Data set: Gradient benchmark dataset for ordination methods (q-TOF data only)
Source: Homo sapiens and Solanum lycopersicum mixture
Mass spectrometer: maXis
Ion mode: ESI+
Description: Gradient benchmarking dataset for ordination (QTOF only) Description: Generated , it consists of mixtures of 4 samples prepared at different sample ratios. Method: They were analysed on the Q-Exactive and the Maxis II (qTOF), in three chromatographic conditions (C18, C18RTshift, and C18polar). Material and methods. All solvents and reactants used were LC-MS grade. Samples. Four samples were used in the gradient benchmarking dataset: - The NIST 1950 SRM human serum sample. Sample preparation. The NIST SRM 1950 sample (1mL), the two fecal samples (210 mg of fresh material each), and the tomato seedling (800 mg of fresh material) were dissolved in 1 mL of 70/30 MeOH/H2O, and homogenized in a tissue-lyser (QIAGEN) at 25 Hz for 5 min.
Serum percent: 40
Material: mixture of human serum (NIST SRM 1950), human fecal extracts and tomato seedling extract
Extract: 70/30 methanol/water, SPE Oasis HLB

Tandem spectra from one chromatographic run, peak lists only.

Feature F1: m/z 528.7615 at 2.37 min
strong (>30%): 161.1321 255.2109 416.3530 457.2072 457.7088 519.7684 520.2677
medium (5-30%): 97.0272 115.0379 126.1267 127.0377 145.0489 147.1154 273.2218 358.1728 417.3565 447.7444 458.2112 462.7522 463.2511 479.1387 520.7693

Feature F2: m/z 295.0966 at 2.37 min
strong (>30%): 85.0267 97.0269 115.0382
medium (5-30%): 98.0270 109.0251 127.0394 133.0510 145.0496
weak (<5%): 69.0517 86.0335 87.0426 99.0422 103.0372 105.0367 116.0386 120.0798 121.0896 128.0384 187.0534 193.0528 223.0579 241.0733

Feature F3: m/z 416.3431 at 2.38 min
strong (>30%): 161.1319 255.2110 273.2215 398.3423
medium (5-30%): 107.0849 114.0906 124.1109 126.1268 135.1158 145.1013 147.1162 159.1165 162.1353 173.1324 256.2140 274.2249 399.3451
weak (<5%): 133.1001 149.1314 163.1114 199.1476 400.3439

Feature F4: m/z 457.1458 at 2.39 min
strong (>30%): 85.0272 97.0275 115.0381 127.0385 145.0488
medium (5-30%): 99.0440 109.0284 133.0496 146.0524 163.0600 193.0488 199.0753 223.0590 241.0731 295.1057
weak (<5%): 91.0375 98.0308 116.0384 128.0413 181.0502 259.0832 377.1007

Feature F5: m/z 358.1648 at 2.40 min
strong (>30%): 147.1165 161.1330 201.0063 219.0177 237.0287 255.2119 261.0287 279.0412
medium (5-30%): 98.9738 105.0680 158.9956 162.1341 170.9963 173.1331 177.0086 182.0334 189.0072 191.0378 213.0050 273.2227 316.2674 345.0501

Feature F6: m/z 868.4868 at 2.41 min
strong (>30%): 866.4922

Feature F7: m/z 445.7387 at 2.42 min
strong (>30%): 398.3428 399.3462 445.7452
medium (5-30%): 98.0945 251.0785 273.2209 277.1035 400.3457 428.3214 430.3330
weak (<5%): 99.0468 123.0447 133.0650 145.0135 161.1290 181.0411 189.0482 262.1272 374.1914 399.2831 417.3670 426.3053

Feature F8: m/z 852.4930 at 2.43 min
strong (>30%): 850.4965

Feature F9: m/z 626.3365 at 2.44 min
strong (>30%): 623.0331 624.0355
medium (5-30%): 478.9943 541.0093 542.0126 622.0289
weak (<5%): 133.0851 177.1130 331.9563 351.9627 393.9723 413.9759 456.9881 477.0006 477.9978 540.0154 559.0195 560.0290

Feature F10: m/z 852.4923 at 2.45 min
strong (>30%): 850.4964

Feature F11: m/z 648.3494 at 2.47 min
strong (>30%): 133.0833 177.1131 221.1369
medium (5-30%): 89.0559 111.0520 129.0971 144.0771 155.0761 210.1165 283.1735 299.1391 309.1967 331.1721 369.0806 416.3517 430.3370 569.3168 622.0228 645.3570 645.8582 646.2612 646.3644

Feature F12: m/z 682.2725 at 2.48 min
strong (>30%): 221.0808
medium (5-30%): 147.0428 179.0698 207.0651 222.0836
weak (<5%): 175.0378 177.0532 208.0676 223.0850 403.1363 623.2188

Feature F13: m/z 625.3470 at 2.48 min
strong (>30%): 622.0297
medium (5-30%): 477.9909 540.0067 623.0338
weak (<5%): 393.9723 415.9742 455.9890 468.2502 475.9930 541.0083 558.0176 593.3342

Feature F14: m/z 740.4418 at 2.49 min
strong (>30%): 251.0935 255.2136 256.2166 722.4564 738.4434
medium (5-30%): 97.0290 112.9285 127.0400 145.0471 147.1172 161.1320 166.0526 195.1126 207.0613 215.1781 253.1716 293.1810 337.1983 367.1380 416.3503 723.4421 738.2905

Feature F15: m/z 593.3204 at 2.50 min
strong (>30%): 343.1652 344.1727
medium (5-30%): 345.1766 468.2504 469.2574 470.2623
weak (<5%): 285.1591 346.1789

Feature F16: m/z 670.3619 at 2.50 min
strong (>30%): 133.0843 177.1109
medium (5-30%): 89.0577 102.0621 131.0667 144.0784 155.1037 188.0974 203.1217 221.1389 223.0877 277.0941 310.1920 391.2084 479.2455 540.0087 582.0192 602.0280 622.0297 623.0314 667.3777 667.8827

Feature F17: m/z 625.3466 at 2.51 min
strong (>30%): 622.0289 623.0317
medium (5-30%): 540.0067
weak (<5%): 393.9717 415.9734 455.9853 468.2491 475.9944 477.9890 541.0095 558.0157 593.3327

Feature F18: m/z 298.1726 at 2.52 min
strong (>30%): 126.0898 152.0683 166.0855 178.0844 180.1009 212.1286 213.1400 225.1384 272.1487 285.1595
medium (5-30%): 124.0757 148.0771 160.0752 167.0877 198.1155 211.1242 226.1425 227.1494 257.1303 270.1347 271.1434 286.1627

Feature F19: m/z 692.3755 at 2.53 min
strong (>30%): 133.0847 177.1092 398.0901
medium (5-30%): 89.0591 111.0758 134.0897 144.0759 146.0937 151.0381 221.1364 309.1931 383.1283 401.1454 508.2114 509.2114 523.1799 524.1787 540.0131 602.0277 622.0407 633.2922 690.3620

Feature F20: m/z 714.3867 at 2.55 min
strong (>30%): 251.0909
medium (5-30%): 133.0846 144.0766 147.0415 177.1113 207.0640 252.0956 711.4012 711.8937 712.2974
weak (<5%): 89.0575 166.0880 175.0382 179.0691 188.1024 208.0684 221.1373 283.1743 287.1473 403.1414 419.2239 595.3571

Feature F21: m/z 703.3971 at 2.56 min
strong (>30%): 133.0844 177.1093
medium (5-30%): 89.0583 102.0660 117.0930 134.0902 202.1036 211.1421 219.1246 221.1376 239.1503 243.1163 283.1663 287.1396 331.1755 355.1525 411.0654 507.2757 622.0378 639.3478 644.0056 701.4025

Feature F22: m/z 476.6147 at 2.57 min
strong (>30%): 89.0578 133.0849
medium (5-30%): 87.0386 102.0668 111.0710 117.0871 134.0893 177.1114 221.1319 239.1528 277.1021 283.1764
weak (<5%): 112.0736 131.0659 151.0393 152.0637 166.0858 178.1169 251.0807 281.1074 321.1171 414.3369

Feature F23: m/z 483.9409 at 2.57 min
strong (>30%): 89.0589 133.0840 177.1109
medium (5-30%): 113.0574 117.0897 134.0881 163.0301 168.1029 195.1257 221.1363 243.1176 251.0841 277.0927 287.1470 321.1242 349.1862 391.1883 393.2125 394.2094 419.2240 437.2385 481.2611

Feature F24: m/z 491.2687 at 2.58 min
strong (>30%): 89.0587 133.0853 177.1124
medium (5-30%): 131.0694 144.0766 178.1195 196.0874 207.0541 221.1385 233.0620 239.1487 251.0821 277.0920 283.1747 287.1438 321.1246 375.1972 391.1863 435.2266 437.2377 474.3611 481.2638

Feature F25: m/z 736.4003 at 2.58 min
strong (>30%): 133.0849 177.1134
medium (5-30%): 89.0554 111.0705 124.0795 131.0689 134.0885 144.0763 157.0866 166.0882 175.0957 188.1002 218.0980 221.1383 283.1799 331.1721 430.3280 431.3355 622.0341 733.4047 733.9089 734.4066

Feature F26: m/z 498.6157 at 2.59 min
strong (>30%): 89.0584 133.0848 177.1103
medium (5-30%): 102.0674 124.0784 134.0882 178.1171 199.0937 221.1380 239.1469 251.0800 277.0977 287.1476 305.1597 331.1709 349.1806 375.2032 393.2118 437.2356 438.2411 479.2506 481.2642

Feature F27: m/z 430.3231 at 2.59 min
strong (>30%): 128.0697 273.2167
medium (5-30%): 95.0894 100.0726 121.0997 129.0723 140.1070 140.1474 147.1148 156.0995 158.1175 159.1147 161.1323 163.1101 165.0855 187.1530 255.2097 274.2214 281.2271 372.2931 412.3236 413.3076

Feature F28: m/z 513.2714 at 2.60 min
strong (>30%): 133.0841 177.1102 207.0538 221.1382 251.0802 277.0964 511.6154
medium (5-30%): 138.0318 144.0771 163.0290 166.0883 182.0590 188.1013 196.0868 210.1142 218.0996 233.0678 283.1689 321.1191 437.2357 511.2751

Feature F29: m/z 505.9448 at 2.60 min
strong (>30%): 89.0579 133.0859 177.1110
medium (5-30%): 113.0559 124.0794 134.0906 174.0687 188.1050 221.1379 233.0690 239.1490 251.0779 277.0950 283.1748 291.0847 309.0879 321.1190 331.1735 375.1945 437.2460 479.2381 481.2607

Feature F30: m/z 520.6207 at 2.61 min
strong (>30%): 89.0579 133.0847 177.1113 221.1380
medium (5-30%): 144.0745 152.0569 166.0876 174.0710 178.1159 188.1035 196.0879 199.0925 210.1139 243.1196 251.0801 277.0959 283.1765 349.1839 375.1997 391.1943 437.2373 481.2611

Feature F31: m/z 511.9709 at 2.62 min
strong (>30%): 89.0584 133.0855 177.1107
medium (5-30%): 102.0653 124.0802 134.0892 146.0948 168.1030 221.1402 233.0663 277.0952 283.1713 287.1431 305.1548 331.1729 349.1832 367.1440 375.1964 393.2108 437.2377 463.2501 481.2612

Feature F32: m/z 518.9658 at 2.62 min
strong (>30%): 133.0841 177.1121
medium (5-30%): 89.0584 144.0763 152.0607 161.0620 174.0721 178.1139 188.1024 199.0922 210.1197 221.1388 240.1170 243.1236 277.0958 283.1755 331.1692 349.1789 375.1986 393.2051 437.2359 481.2628

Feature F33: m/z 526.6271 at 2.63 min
strong (>30%): 133.0841 177.1116
medium (5-30%): 89.0581 102.0666 124.0802 144.0775 146.0901 160.0446 166.0890 207.0531 218.0989 221.1390 233.0696 240.1147 251.0793 277.0960 283.1767 349.1843 375.1983 393.2104 481.2617 526.6211

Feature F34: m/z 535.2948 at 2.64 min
strong (>30%): 133.0853 177.1117
medium (5-30%): 89.0576 134.0876 144.0749 152.0574 166.0901 174.0729 188.1025 196.0872 199.0929 221.1375 243.1212 251.0787 277.0937 283.1715 331.1678 375.1984 393.2077 479.2404 481.2667 525.2860

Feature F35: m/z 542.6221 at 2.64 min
strong (>30%): 133.0855 144.0758 156.0755 177.1111 492.3229 510.3324 528.3464 540.6269 540.9605
medium (5-30%): 89.0591 110.0699 147.0381 166.0895 188.1027 196.0851 207.0516 210.1162 221.1371 251.0812 277.0947 283.1758 525.2847

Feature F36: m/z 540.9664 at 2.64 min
strong (>30%): 133.0847 144.0764 177.1112 188.1038 221.1376 540.9615
medium (5-30%): 89.0590 131.0696 138.0312 182.0586 199.0954 207.0570 218.0988 232.1297 233.0656 240.1152 251.0825 277.0970 321.1287 331.1665 481.2609 525.2932

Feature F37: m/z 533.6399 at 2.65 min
strong (>30%): 133.0851 177.1124
medium (5-30%): 89.0578 144.0747 174.0703 178.1131 188.1052 221.1381 239.1515 277.0975 393.2109 419.2282 463.2512 479.2471 525.2882
weak (<5%): 87.0435 188.0758 199.0921 331.1812 437.2332 481.2613 526.2830

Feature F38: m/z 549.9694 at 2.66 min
strong (>30%): 133.0844 177.1111
medium (5-30%): 89.0576 110.0686 144.0762 156.0769 157.0796 166.0887 174.0730 188.1031 196.0859 221.1359 283.1755 287.1479 375.1960 437.2353 481.2639 493.3285 511.3372 525.2886 547.3558 548.3590

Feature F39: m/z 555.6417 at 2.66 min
strong (>30%): 133.0844 144.0774 166.0887 177.1106 555.6380
medium (5-30%): 89.0587 138.0322 174.0739 175.0971 182.0566 188.1039 207.0542 210.1141 221.1398 233.0686 240.1130 251.0816 277.0999 283.1753 331.1697 463.2468 479.2493

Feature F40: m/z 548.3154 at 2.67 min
strong (>30%): 133.0851 156.0755 177.1123
medium (5-30%): 89.0579 102.0670 110.0699 144.0758 174.0748 188.1029 199.0917 207.0562 221.1378 283.1740 337.2525 375.1972 437.2356 481.2640 492.3214 493.3265 510.3327 528.3410 546.3522

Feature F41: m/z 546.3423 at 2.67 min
strong (>30%): 133.0846 156.0763 177.1109
medium (5-30%): 89.0585 110.0682 174.0705 189.0453 207.0544 221.1355 283.1751 331.1726 337.2549 375.1913 437.2301 481.2650 492.3240 493.3186 494.3301 510.3362 525.2966 528.3415 529.3586

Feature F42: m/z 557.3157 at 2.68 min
strong (>30%): 133.0847 177.1121
medium (5-30%): 87.0433 89.0576 102.0665 124.0805 131.0712 144.0760 166.0904 188.1004 199.0971 221.1391 243.1201 305.1619 349.1825 375.1964 393.2103 437.2334 481.2618 525.2847 555.6393 557.3100

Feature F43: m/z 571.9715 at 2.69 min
strong (>30%): 133.0850 144.0764 166.0892 177.1121 188.1026 569.9783 570.3146
medium (5-30%): 89.0590 138.0329 147.0364 175.0907 182.0574 210.1183 221.1372 233.0704 251.0802 277.0941 283.1728 479.2469 481.2606 525.2936 569.3202

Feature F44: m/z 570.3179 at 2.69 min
strong (>30%): 133.0850 144.0769 177.1114
medium (5-30%): 89.0584 102.0670 131.0661 146.0937 166.0904 168.1057 178.1142 188.1020 196.0825 221.1390 251.0801 283.1740 287.1462 331.1701 393.2076 437.2339 444.2138 481.2626 525.2878

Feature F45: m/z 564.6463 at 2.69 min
strong (>30%): 133.0846 177.1107
medium (5-30%): 87.0422 89.0589 102.0662 117.0905 134.0889 146.0902 174.0741 175.0951 221.1374 283.1746
weak (<5%): 115.0720 124.0777 144.0750 152.0620 159.0996 188.1019 207.0560 265.1641 428.1464 525.2911

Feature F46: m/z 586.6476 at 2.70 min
strong (>30%): 89.0592 133.0849 144.0754 177.1128 221.1385 584.6565 584.9861
medium (5-30%): 166.0901 182.0557 188.1027 210.1153 232.1276 233.0693 251.0818 277.0968 283.1766 331.1728 437.2395 455.9891 525.2815 558.0168

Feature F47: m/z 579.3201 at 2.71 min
strong (>30%): 89.0576 133.0842 177.1118
medium (5-30%): 87.0435 102.0664 117.0885 134.0869 139.0515 144.0774 159.0999 166.0890 175.0937 188.1044 199.0928 221.1364 255.2140 271.0611 283.1791 287.1487 375.1934 393.2122 560.3909

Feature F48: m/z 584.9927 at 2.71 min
strong (>30%): 133.0842 177.1108
medium (5-30%): 89.0578 102.0664 124.0808 134.0889 144.0759 166.0898 178.1134 188.1003 221.1373 277.0948 283.1757 331.1715 349.1813 393.2070 437.2336 481.2614 525.2907 558.0165 569.3090 584.9907

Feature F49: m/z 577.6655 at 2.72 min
strong (>30%): 89.0587 133.0852 177.1120
medium (5-30%): 87.0424 102.0666 111.0703 113.0583 131.0695 144.0773 147.1175 174.0737 178.1152 221.1377 239.1471 255.2101 283.1777 525.2915 569.3184
weak (<5%): 117.0890 196.0844 437.2347 560.4041

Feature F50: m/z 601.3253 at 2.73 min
strong (>30%): 133.0852 177.1111
medium (5-30%): 89.0577 124.0803 144.0771 146.0955 166.0897 175.0977 178.1183 188.1007 221.1373 239.1544 283.1699 337.2000 375.2012 419.2171 437.2335 523.2714 525.2858 569.3182 599.3375 599.6635

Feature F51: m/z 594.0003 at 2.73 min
strong (>30%): 89.0579 133.0844 177.1116 470.2619
medium (5-30%): 102.0676 117.0892 131.0700 134.0873 146.0949 166.0928 175.0964 178.1164 221.1366 283.1696 299.1729 300.1831 345.1798 471.2705
weak (<5%): 80.0515 196.0813 393.2157 435.2208

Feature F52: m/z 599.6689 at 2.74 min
strong (>30%): 133.0848 177.1116
medium (5-30%): 89.0573 102.0673 131.0681 134.0883 144.0748 175.0977 178.1155 188.1030 199.0948 221.1385 271.0952 283.1722 309.1903 337.2065 393.2082 435.2110 437.2302 481.2650 525.2913 569.3124

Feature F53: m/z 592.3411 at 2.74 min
strong (>30%): 133.0844 177.1115 300.1812
medium (5-30%): 89.0582 90.0606 102.0642 113.0588 124.0791 131.0683 134.0890 146.0967 159.1023 178.1132 221.1374 239.1478 299.1773 345.1757 393.2198 425.2625 470.2653
weak (<5%): 175.0833 347.1677

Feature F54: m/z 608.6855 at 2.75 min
strong (>30%): 133.0841 177.1111
medium (5-30%): 87.0412 89.0582 102.0666 124.0845 131.0688 144.0764 159.1012 178.1154 180.1002 221.1379 239.1490 283.1736 301.1542 303.1679 317.1510 330.0958
weak (<5%): 80.0477 134.0867 199.0921 222.1395

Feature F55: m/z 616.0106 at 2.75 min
strong (>30%): 133.0845 177.1111
medium (5-30%): 89.0590 102.0680 124.0789 131.0728 134.0876 144.0786 146.0937 159.0992 188.1020 221.1411 251.0843 283.1742 287.1491 349.1847 393.2160 435.2115 525.2883 569.3101 616.0095
weak (<5%): 265.1681

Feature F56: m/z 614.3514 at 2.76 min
strong (>30%): 133.0839 177.1131
medium (5-30%): 89.0596 90.0640 113.0572 146.0928 178.1125 188.1054 218.0986 221.1367 243.1243 283.1784 331.1802 347.1675 349.1848 393.2153 435.2173 437.2389 481.2590 525.2958 567.3036 569.3109

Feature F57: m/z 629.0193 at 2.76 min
strong (>30%): 89.0589 133.0837 177.1125
medium (5-30%): 144.0753 146.0933 147.0405 166.0898 175.0952 177.0538 178.1169 188.1024 201.0533 221.1392 243.1238 277.0953 283.1794 309.1947 391.1920 437.2408 488.1643 489.1747 578.4091

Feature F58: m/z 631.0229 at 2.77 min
strong (>30%): 133.0846 177.1109
medium (5-30%): 87.0421 89.0588 102.0677 146.0946 159.1023 166.0865 175.0921 177.0525 188.1026 221.1396 243.1226 283.1750 331.1681 349.1824 393.2126 435.2126 481.2646 523.2739 525.2825 613.3388

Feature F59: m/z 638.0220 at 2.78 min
strong (>30%): 89.0589 133.0845 177.1111
medium (5-30%): 102.0650 123.0375 131.0522 159.0947 188.1042 221.1392 232.1268 283.1081 283.1765 287.1440 305.1552 323.1428 331.1794 376.2049 393.2136 569.3175 576.3836 602.0175 614.3618

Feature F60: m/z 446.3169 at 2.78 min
strong (>30%): 428.3156 430.3313
medium (5-30%): 128.0699 156.1019 161.1329 255.2112 273.2219 429.3169 431.3346
weak (<5%): 140.1079 147.1123 162.1349 173.1282 271.2026 274.2300 309.0887

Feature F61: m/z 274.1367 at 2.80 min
strong (>30%): 161.0589 189.0540
medium (5-30%): 105.0704 115.0530 116.0543 123.0439 133.0636 143.0475 147.0429 171.0417 190.0570
weak (<5%): 80.0480 107.0862 119.0501 122.0944 130.9352 151.0932 153.1102 162.0631 172.0499 199.0848 246.1543

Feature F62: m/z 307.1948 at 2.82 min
strong (>30%): 122.0950 182.1163
medium (5-30%): 108.0785 123.0997 147.0811 164.0706 164.1091 180.1017 183.1203 247.1788
weak (<5%): 84.0379 105.0669 107.0719 123.0426 145.0952 160.1040 172.0769 234.1447 248.1811 276.0941 292.0661

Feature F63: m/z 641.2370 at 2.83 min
strong (>30%): 307.0953 325.1085 351.0856
medium (5-30%): 177.0546 201.0553 233.0576 264.0908 265.0834 270.1135 271.1111 293.0806 294.0817 297.1094 308.1000 323.0881 326.1088 352.0863 352.1120 462.1872 463.1826 488.1746 602.0244
